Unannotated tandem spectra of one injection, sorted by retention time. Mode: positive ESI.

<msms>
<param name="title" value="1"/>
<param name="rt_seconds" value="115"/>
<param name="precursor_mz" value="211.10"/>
<mass_to_charge>125.102 135.097 149.003 151.087 151.949 155.082 165.044 169.081 175.045 179.222 183.081 193.080 194.091 201.761</mass_to_charge>
<height>5 4 5 12 9 5 29 35 5 7 19 100 6 5</height>
</msms>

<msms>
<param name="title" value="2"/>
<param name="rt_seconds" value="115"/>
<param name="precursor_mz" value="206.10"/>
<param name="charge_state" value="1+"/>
<mass_to_charge>127.960 136.005 137.936 146.022 149.876 160.090 160.866 162.048 163.158 163.979 170.114 178.088 187.973 189.033</mass_to_charge>
<height>3 5 3 6 4 9 3 10 3 15 8 29 100 5</height>
</msms>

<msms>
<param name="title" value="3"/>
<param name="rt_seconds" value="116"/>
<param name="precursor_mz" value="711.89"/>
<mass_to_charge>288.155 321.704 548.176 552.287 582.860 594.687 614.037 614.559 644.224 667.192 675.328 689.180 693.196 694.257</mass_to_charge>
<height>16 17 14 15 14 19 38 15 15 28 16 27 20 100</height>
</msms>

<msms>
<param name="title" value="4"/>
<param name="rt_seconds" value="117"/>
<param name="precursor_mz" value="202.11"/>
<mass_to_charge>83.962 125.904 127.985 130.053 140.038 142.017 142.973 156.116 160.035 166.062 170.028 173.995 184.061 185.079</mass_to_charge>
<height>17 26 9 10 19 19 12 16 13 8 23 8 100 7</height>
</msms>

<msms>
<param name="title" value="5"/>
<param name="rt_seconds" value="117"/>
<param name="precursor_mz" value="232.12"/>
<mass_to_charge>128.068 138.015 162.102 168.015 172.029 185.987 188.176 190.077 190.936 195.967 200.011 204.055 214.052 215.025</mass_to_charge>
<height>14 8 8 26 15 16 8 25 7 12 23 33 100 33</height>
</msms>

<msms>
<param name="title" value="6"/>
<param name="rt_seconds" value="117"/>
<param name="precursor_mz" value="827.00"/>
<mass_to_charge>442.065 507.129 540.472 596.399 682.076 728.548 729.265 767.173 783.235 790.265 808.304 809.172 810.370 817.725</mass_to_charge>
<height>21 37 33 25 22 32 93 100 23 29 57 70 57 34</height>
</msms>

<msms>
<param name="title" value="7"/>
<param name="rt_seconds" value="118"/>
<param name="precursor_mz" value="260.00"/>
<mass_to_charge>141.976 199.047 200.066 201.110 213.057 214.141 216.132 218.087 218.835 231.177 232.062 241.139 242.052 243.018</mass_to_charge>
<height>11 15 20 11 20 13 10 16 51 12 15 57 100 27</height>
</msms>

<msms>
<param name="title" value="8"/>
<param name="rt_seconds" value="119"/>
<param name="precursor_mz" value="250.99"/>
<mass_to_charge>176.073 177.109 192.029 195.070 205.090 206.070 209.127 209.898 214.209 221.888 223.030 232.044 233.023 234.109</mass_to_charge>
<height>16 9 8 7 25 12 15 80 9 15 15 67 100 14</height>
</msms>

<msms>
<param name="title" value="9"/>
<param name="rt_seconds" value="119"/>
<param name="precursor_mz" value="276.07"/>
<mass_to_charge>176.118 182.111 190.067 216.129 229.845 232.153 233.107 234.066 234.922 240.061 244.190 248.183 258.040 258.957</mass_to_charge>
<height>10 8 7 19 10 10 7 19 22 21 12 11 100 24</height>
</msms>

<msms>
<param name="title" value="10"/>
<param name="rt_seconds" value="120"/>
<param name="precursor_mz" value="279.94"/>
<mass_to_charge>204.122 204.828 219.948 233.046 234.187 235.111 236.155 238.855 243.089 244.123 248.004 252.090 261.075 262.015</mass_to_charge>
<height>11 8 22 15 14 10 22 18 9 20 10 9 77 100</height>
</msms>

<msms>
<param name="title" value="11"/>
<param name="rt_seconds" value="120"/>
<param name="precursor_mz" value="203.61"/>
<mass_to_charge>125.941 147.042 158.012 159.153 160.045 161.033 161.934 162.916 167.938 175.085 176.062 179.971 185.093 185.974</mass_to_charge>
<height>33 11 17 21 11 32 100 18 15 28 45 16 55 84</height>
</msms>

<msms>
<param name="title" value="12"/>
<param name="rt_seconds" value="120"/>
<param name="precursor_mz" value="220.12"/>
<mass_to_charge>174.180 175.173 176.222 177.119 177.974 178.878 184.060 188.069 192.008 192.988 201.190 202.066 203.164 211.094</mass_to_charge>
<height>11 5 6 9 17 7 6 6 19 5 5 100 10 6</height>
</msms>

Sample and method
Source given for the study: Coral reef sea water
Mass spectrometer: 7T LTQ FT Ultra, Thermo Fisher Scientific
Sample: material: seawater dissolved organic matter extract; treatment: off reef seawater; setting: near-shore hard bottom reef; method: reverse phase LC, positive ESI, FT-ICR
Study: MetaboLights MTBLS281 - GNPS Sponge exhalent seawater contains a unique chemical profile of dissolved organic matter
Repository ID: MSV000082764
